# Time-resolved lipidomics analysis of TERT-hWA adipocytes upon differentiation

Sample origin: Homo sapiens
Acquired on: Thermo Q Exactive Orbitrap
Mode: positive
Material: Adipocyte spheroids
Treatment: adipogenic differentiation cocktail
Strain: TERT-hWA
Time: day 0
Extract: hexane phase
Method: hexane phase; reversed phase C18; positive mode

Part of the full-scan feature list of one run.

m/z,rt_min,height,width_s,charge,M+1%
299.258,27.75,8.5e4,623,-,-
419.352,27.75,5.5e4,95,-,-
555.466,27.75,5.3e4,32,-,-
551.515,27.75,5.2e4,26,-,-
415.878,27.75,5.0e4,21,-,-
751.563,27.75,4.8e4,18,-,-
557.446,27.79,8.6e4,861,-,-
381.341,27.79,6.4e4,381,-,-
330.264,27.79,6.3e4,153,-,-
332.840,27.79,6.0e4,148,-,-
287.148,27.79,4.8e4,26,-,-
365.346,27.79,4.6e4,18,-,-
336.202,27.84,1.3e5,663,-,-
351.330,27.84,1.0e5,959,-,-
448.351,27.84,7.5e4,440,-,-
380.228,27.84,6.7e4,190,-,-
626.212,27.84,6.4e4,111,-,-
441.211,27.84,6.2e4,299,-,-
253.121,27.84,5.4e4,26,-,-
280.176,27.84,4.9e4,21,-,-
370.129,27.88,1.9e5,626,-,-
274.165,27.88,1.5e5,714,-,-
546.344,27.88,1.5e5,514,-,-
314.196,27.88,1.4e5,839,-,-
362.217,27.88,1.2e5,775,-,-
277.142,27.88,1.2e5,610,-,-
317.305,27.88,1.0e5,789,-,-
347.890,27.88,8.7e4,203,-,-
258.170,27.88,6.4e4,482,-,-
477.333,27.88,5.7e4,90,-,-
281.211,27.88,5.0e4,53,-,-
571.462,27.92,1.2e5,591,-,-
315.150,27.92,8.9e4,506,-,-
464.293,27.92,8.0e4,485,-,-
368.292,27.92,8.0e4,589,-,-
374.327,27.92,6.7e4,365,-,-
601.472,27.92,6.1e4,209,-,-
344.035,27.92,5.6e4,21,-,-
307.189,27.92,4.6e4,21,-,-
363.172,27.97,2.0e5,757,-,-
479.394,27.97,1.1e5,634,-,-
400.234,27.97,1.0e5,472,-,-
261.131,27.97,6.9e4,121,-,-
498.401,27.97,6.2e4,198,-,-
344.207,27.97,5.7e4,61,-,-
278.160,27.97,5.6e4,47,-,-
391.264,27.97,5.1e4,26,-,-
285.169,28.01,7.8e4,578,-,-
493.445,28.01,6.7e4,164,-,-
672.526,28.01,6.4e4,299,-,-
659.514,28.01,4.5e4,18,-,-
377.327,28.06,8.7e4,812,-,-
306.191,28.06,8.6e4,751,-,-
388.859,28.06,8.1e4,219,-,-
297.206,28.06,5.6e4,29,-,-
402.358,28.06,5.4e4,92,-,-
334.186,28.10,1.6e5,629,-,-
287.962,28.10,1.2e5,379,-,-
364.234,28.10,8.7e4,591,-,-
400.885,28.10,6.6e4,307,-,-
352.234,28.10,6.3e4,442,-,-
307.304,28.10,5.7e4,90,-,-
364.175,28.10,5.4e4,26,-,-
285.206,28.10,5.3e4,40,-,-
361.856,28.10,4.8e4,37,-,-
335.222,28.14,1.5e5,712,-,-
285.965,28.14,1.1e5,418,-,-
292.176,28.14,6.7e4,18,-,-
300.217,28.14,6.1e4,63,-,-
286.165,28.14,5.5e4,66,-,-
363.311,28.14,5.2e4,16,-,-
265.180,28.19,1.1e5,655,-,-
276.181,28.19,7.7e4,613,-,-
341.094,28.19,7.3e4,437,-,-
688.522,28.19,5.2e4,26,-,-
272.259,28.19,5.0e4,29,-,-
320.207,28.23,9.6e4,746,-,-
563.371,28.23,6.7e4,323,-,-
326.254,28.23,6.1e4,156,-,-
280.176,28.23,5.3e4,19,-,-
323.182,28.23,4.9e4,26,-,-
305.246,28.23,4.7e4,21,-,-
251.164,28.28,1.1e5,869,-,-
291.872,28.28,6.2e4,195,-,-
304.212,28.28,5.7e4,129,-,-
560.424,28.28,5.6e4,37,-,-
360.202,28.28,5.0e4,29,-,-
555.466,28.28,4.8e4,16,-,-
302.159,28.32,7.2e4,24,-,-
462.147,28.32,6.1e4,45,-,-
288.181,28.36,1.2e5,984,-,-
329.211,28.36,5.1e4,34,-,-
378.321,28.36,5.1e4,40,-,-
391.306,28.41,4.8e4,32,-,-
255.196,28.45,1.1e5,655,-,-
297.205,28.45,5.1e4,53,-,-
305.253,28.50,1.2e5,416,-,-
628.194,28.50,5.7e4,95,-,-
414.313,28.54,1.6e5,501,-,-
395.357,28.54,1.3e5,882,-,-
269.175,28.54,1.3e5,650,-,-
334.332,28.54,5.2e4,37,-,-
470.247,28.58,1.1e5,597,-,-
409.373,28.58,1.0e5,733,-,-
316.175,28.58,9.3e4,698,-,-
524.835,28.58,7.2e4,235,-,-
371.101,28.58,6.7e4,148,-,-
646.460,28.58,6.7e4,209,-,-
310.201,28.58,6.2e4,87,-,-
538.800,28.58,5.8e4,45,-,-
409.918,28.58,5.1e4,13,-,-
478.927,28.58,4.9e4,45,-,-
291.157,28.58,4.6e4,24,-,-
261.243,28.63,1.3e5,828,-,-
332.999,28.63,1.2e5,661,-,-
262.165,28.63,1.2e5,717,-,-
321.206,28.63,7.2e4,437,-,-
316.212,28.63,5.8e4,121,-,-
555.177,28.63,5.7e4,84,-,-
439.231,28.63,5.4e4,26,-,-
332.897,28.67,7.4e4,336,-,-
279.180,28.67,6.4e4,583,-,-
258.207,28.67,5.3e4,24,-,-
357.919,28.72,7.2e4,267,-,-
353.230,28.72,6.0e4,161,-,-
429.320,28.72,4.7e4,26,-,-
439.383,28.76,1.8e5,1101,-,-
274.882,28.76,1.2e5,965,-,-
400.249,28.76,6.2e4,16,-,-
272.222,28.76,6.1e4,127,-,-
267.269,28.76,5.5e4,48,-,-
323.182,28.76,5.5e4,19,-,-
562.367,28.81,1.9e5,736,-,-
702.537,28.81,8.1e4,676,-,-
289.178,28.81,6.0e4,19,-,-
555.466,28.81,6.0e4,48,-,-
585.477,28.81,5.6e4,79,-,-
833.243,28.81,5.5e4,26,-,-
272.259,28.81,5.3e4,21,-,-
322.869,28.81,5.1e4,16,-,-
320.244,28.85,8.0e4,653,-,-
468.873,28.94,6.1e4,71,-,-
527.436,28.98,1.5e5,968,-,-
257.211,28.98,5.9e4,21,-,-
322.296,28.98,5.5e4,29,-,-
380.280,29.03,1.5e5,597,-,-
283.190,29.03,8.0e4,797,-,-
400.298,29.03,7.5e4,607,-,-
392.229,29.03,7.1e4,434,-,-
538.146,29.03,6.4e4,349,-,-
332.840,29.03,6.4e4,16,-,-
355.173,29.03,6.2e4,413,-,-
688.201,29.03,4.3e4,29,-,-
329.158,29.07,1.6e5,588,-,-
325.200,29.07,9.1e4,666,-,-
672.526,29.07,6.6e4,114,-,-
276.145,29.07,6.6e4,77,-,-
310.200,29.07,6.2e4,42,-,-
369.298,29.07,5.1e4,26,-,-
299.185,29.07,4.7e4,24,-,-
306.243,29.11,6.6e4,150,-,-
319.285,29.11,6.5e4,187,-,-
367.210,29.11,6.0e4,254,-,-
389.112,29.11,5.9e4,19,-,-
278.160,29.11,5.2e4,32,-,-
271.227,29.16,6.7e4,578,-,-
334.837,29.16,5.3e4,37,-,-
291.157,29.16,5.1e4,34,-,-
272.150,29.25,1.6e5,720,-,-
295.227,29.25,9.5e4,626,-,-
330.900,29.29,1.8e5,402,-,-
428.199,29.29,1.6e5,738,-,-
278.269,29.29,7.5e4,898,-,-
420.260,29.29,7.4e4,416,-,-
327.382,29.29,6.0e4,232,-,-
520.437,29.29,5.2e4,34,-,-
384.347,29.29,4.7e4,16,-,-
297.169,29.33,9.7e4,738,-,-
628.194,29.33,5.7e4,42,-,-
323.182,29.33,5.3e4,66,-,-
659.514,29.33,5.2e4,82,-,-
256.162,29.33,4.8e4,40,-,-
290.277,29.42,5.8e4,53,-,-
328.248,29.42,5.3e4,32,-,-
584.474,29.47,1.7e5,847,-,-
450.358,29.47,1.4e5,589,-,-
343.173,29.47,1.0e5,588,-,-
278.132,29.51,8.5e4,820,-,-
307.152,29.51,4.9e4,85,-,-
269.248,29.55,1.9e5,1032,-,-
363.311,29.55,4.7e4,13,-,-
257.211,29.55,4.7e4,24,-,-
470.813,29.60,7.1e4,623,-,-
493.445,29.60,5.9e4,16,-,-
316.212,29.60,5.3e4,24,-,-
330.264,29.60,5.1e4,16,-,-
356.279,29.64,1.5e5,749,-,-
348.202,29.64,6.9e4,402,-,-
389.112,29.64,5.8e4,61,-,-
478.927,29.64,5.7e4,56,-,-
372.066,29.64,5.0e4,16,-,-
594.603,29.64,4.5e4,21,-,-
297.206,29.69,5.5e4,40,-,-
332.840,29.69,5.2e4,13,-,-
456.847,29.73,7.2e4,256,-,-
369.888,29.77,1.6e5,714,-,-
283.116,29.77,1.2e5,586,-,-
536.803,29.77,6.2e4,260,-,-
286.165,29.77,5.1e4,18,-,-
346.032,29.77,4.9e4,66,-,-
283.152,29.82,1.5e5,583,-,-
429.319,29.82,5.7e4,45,-,-
341.267,29.82,5.5e4,63,-,-
325.163,29.86,1.3e5,588,-,-
385.184,29.86,1.3e5,588,-,-
332.006,29.86,1.0e5,703,-,-
397.184,29.86,9.7e4,594,-,-
478.179,29.86,9.6e4,815,-,-
338.232,29.86,8.7e4,570,-,-
298.246,29.86,6.4e4,45,-,-
402.358,29.86,6.0e4,82,-,-
300.181,29.86,5.9e4,232,-,-
386.919,29.86,5.4e4,16,-,-
287.148,29.86,5.2e4,58,-,-
307.152,29.86,5.1e4,26,-,-
332.207,29.91,1.3e5,802,-,-
339.142,29.91,1.3e5,591,-,-
260.194,29.91,9.1e4,589,-,-
311.295,29.91,6.1e4,32,-,-
371.101,29.91,6.0e4,69,-,-
563.822,29.91,5.9e4,32,-,-
336.238,29.91,5.4e4,26,-,-
497.398,29.95,8.6e4,392,-,-
257.175,29.95,6.6e4,333,-,-
601.472,29.95,6.1e4,61,-,-
352.248,29.99,1.3e5,594,-,-
289.178,29.99,6.6e4,130,-,-
281.211,29.99,5.7e4,79,-,-
493.445,29.99,5.6e4,16,-,-
280.176,29.99,5.2e4,56,-,-
281.100,29.99,5.0e4,77,-,-
291.194,29.99,4.4e4,29,-,-
323.147,30.04,1.3e5,658,-,-
628.500,30.04,1.1e5,946,-,-
317.136,30.04,9.1e4,709,-,-
560.522,30.04,5.4e4,29,-,-
344.228,30.08,1.2e5,1072,-,-
290.160,30.08,1.1e5,464,-,-
379.253,30.08,8.2e4,498,-,-
425.907,30.08,6.7e4,387,-,-
305.245,30.08,6.7e4,21,-,-
276.262,30.08,5.4e4,58,-,-
330.170,30.13,8.0e4,783,-,-
291.157,30.13,5.8e4,29,-,-
309.228,30.17,1.2e5,877,-,-
462.147,30.17,6.7e4,32,-,-
301.988,30.17,6.1e4,169,-,-
338.269,30.22,1.3e5,469,-,-
555.466,30.22,7.0e4,178,-,-
269.075,30.22,5.6e4,26,-,-
307.304,30.22,5.1e4,26,-,-
290.277,30.22,5.1e4,29,-,-
267.269,30.22,4.8e4,29,-,-
493.895,30.26,5.9e4,56,-,-
380.228,30.26,5.9e4,16,-,-
253.180,30.30,1.8e5,722,-,-
416.374,30.30,5.9e4,135,-,-
285.131,30.35,1.7e5,580,-,-
272.259,30.35,5.0e4,13,-,-
386.919,30.35,4.6e4,18,-,-
638.657,30.39,5.4e4,26,-,-
286.165,30.39,5.1e4,16,-,-
257.211,30.44,6.0e4,72,-,-
353.230,30.48,7.0e4,151,-,-
410.940,30.48,5.6e4,45,-,-
344.035,30.48,5.1e4,24,-,-
322.296,30.52,5.1e4,19,-,-
456.230,30.57,6.2e4,119,-,-
466.876,30.61,1.7e5,418,-,-
563.371,30.61,6.6e4,72,-,-
567.322,30.66,1.4e5,594,-,-
301.164,30.66,6.7e4,289,-,-
268.199,30.66,5.3e4,16,-,-
303.290,30.70,9.8e4,501,-,-
273.139,30.70,6.2e4,61,-,-
374.063,30.70,5.2e4,16,-,-
298.246,30.70,5.1e4,13,-,-
336.238,30.70,5.0e4,19,-,-
293.173,30.74,1.3e5,717,-,-
341.195,30.74,7.7e4,490,-,-
310.200,30.74,7.1e4,101,-,-
353.194,30.74,6.3e4,238,-,-
264.910,30.74,5.8e4,26,-,-
371.885,30.74,5.5e4,37,-,-
278.160,30.74,5.2e4,21,-,-
350.218,30.74,5.1e4,21,-,-
365.346,30.74,5.0e4,29,-,-
462.147,30.74,4.5e4,16,-,-
309.168,30.79,9.8e4,588,-,-
276.145,30.79,6.1e4,106,-,-
388.255,30.83,7.2e4,599,-,-
468.873,30.83,5.9e4,42,-,-
380.229,30.83,5.3e4,48,-,-
534.863,30.88,1.4e5,440,-,-
615.488,30.88,9.6e4,847,-,-
276.217,30.88,6.5e4,509,-,-
307.152,30.88,6.5e4,29,-,-
320.872,30.88,5.0e4,37,-,-
306.944,30.92,1.4e5,357,-,-
265.105,30.92,7.1e4,567,-,-
288.217,30.92,6.2e4,222,-,-
274.172,30.92,5.4e4,13,-,-
299.147,30.96,1.7e5,588,-,-
378.213,30.96,1.5e5,650,-,-
308.941,30.96,1.2e5,381,-,-
295.116,30.96,1.2e5,583,-,-
256.176,30.96,8.7e4,1066,-,-
253.105,30.96,7.4e4,477,-,-
441.211,30.96,6.7e4,175,-,-
688.522,30.96,6.2e4,24,-,-
316.212,30.96,5.4e4,56,-,-
333.300,31.01,1.1e5,954,-,-
453.399,31.01,9.4e4,759,-,-
513.372,31.01,8.8e4,572,-,-
555.177,31.01,5.9e4,156,-,-
305.172,31.01,5.7e4,51,-,-
604.791,31.01,4.6e4,42,-,-
774.274,31.05,6.7e4,117,-,-
326.254,31.05,6.0e4,37,-,-
672.526,31.05,6.0e4,40,-,-
429.319,31.05,5.4e4,37,-,-
306.243,31.10,7.3e4,159,-,-
330.264,31.10,5.4e4,29,-,-
381.189,31.14,9.5e4,722,-,-
738.826,31.14,5.6e4,61,-,-
307.304,31.14,5.2e4,56,-,-
293.136,31.19,8.8e4,709,-,-
468.816,31.19,7.5e4,701,-,-
286.202,31.19,7.3e4,613,-,-
284.331,31.19,6.6e4,96,-,-
339.178,31.19,6.5e4,101,-,-
346.032,31.19,5.0e4,29,-,-
554.197,31.19,5.0e4,27,-,-
281.174,31.23,1.7e5,605,-,-
709.826,31.23,7.9e4,209,-,-
307.152,31.23,5.9e4,27,-,-
290.953,31.23,5.6e4,64,-,-
493.445,31.23,5.3e4,24,-,-
384.208,31.28,1.5e5,717,-,-
524.396,31.28,7.6e4,397,-,-
301.988,31.28,6.5e4,85,-,-
295.943,31.28,6.3e4,45,-,-
272.222,31.28,5.8e4,48,-,-
268.199,31.28,5.3e4,45,-,-
344.035,31.28,4.5e4,19,-,-
631.809,31.28,4.5e4,24,-,-
554.177,31.32,1.1e5,938,-,-
442.302,31.32,1.1e5,653,-,-
469.394,31.32,1.1e5,607,-,-
538.164,31.32,8.0e4,170,-,-
298.246,31.32,6.2e4,48,-,-
269.075,31.32,6.1e4,19,-,-
264.910,31.32,5.5e4,24,-,-
546.915,31.32,4.7e4,43,-,-
402.358,31.37,6.6e4,53,-,-
602.851,31.41,1.0e5,294,-,-
300.217,31.41,6.0e4,13,-,-
624.931,31.41,5.6e4,19,-,-
276.262,31.41,5.4e4,43,-,-
255.232,31.45,1.8e5,952,-,-
391.108,31.45,1.2e5,596,-,-
352.234,31.45,6.5e4,69,-,-
305.245,31.45,6.2e4,45,-,-
421.889,31.45,6.1e4,27,-,-
585.477,31.45,5.6e4,72,-,-
429.262,31.50,1.3e5,714,-,-
367.173,31.50,9.6e4,709,-,-
367.210,31.50,7.0e4,151,-,-
273.139,31.50,5.1e4,27,-,-
327.179,31.54,1.1e5,607,-,-
394.301,31.54,1.0e5,260,-,-
276.879,31.54,8.5e4,820,-,-
258.170,31.54,6.2e4,90,-,-
456.848,31.54,5.4e4,40,-,-
349.060,31.59,1.6e5,599,-,-
331.224,31.59,9.0e4,1088,-,-
290.196,31.59,6.5e4,85,-,-
672.526,31.59,6.1e4,61,-,-
563.822,31.59,4.7e4,21,-,-
253.142,31.63,1.3e5,596,-,-
297.131,31.63,1.2e5,562,-,-
420.969,31.63,1.1e5,236,-,-
462.147,31.63,5.5e4,32,-,-
268.176,31.68,7.8e4,591,-,-
269.075,31.68,6.2e4,32,-,-
365.194,31.68,5.7e4,24,-,-
371.101,31.68,5.1e4,35,-,-
439.231,31.68,5.1e4,24,-,-
311.221,31.72,7.9e4,535,-,-
399.250,31.72,7.0e4,379,-,-
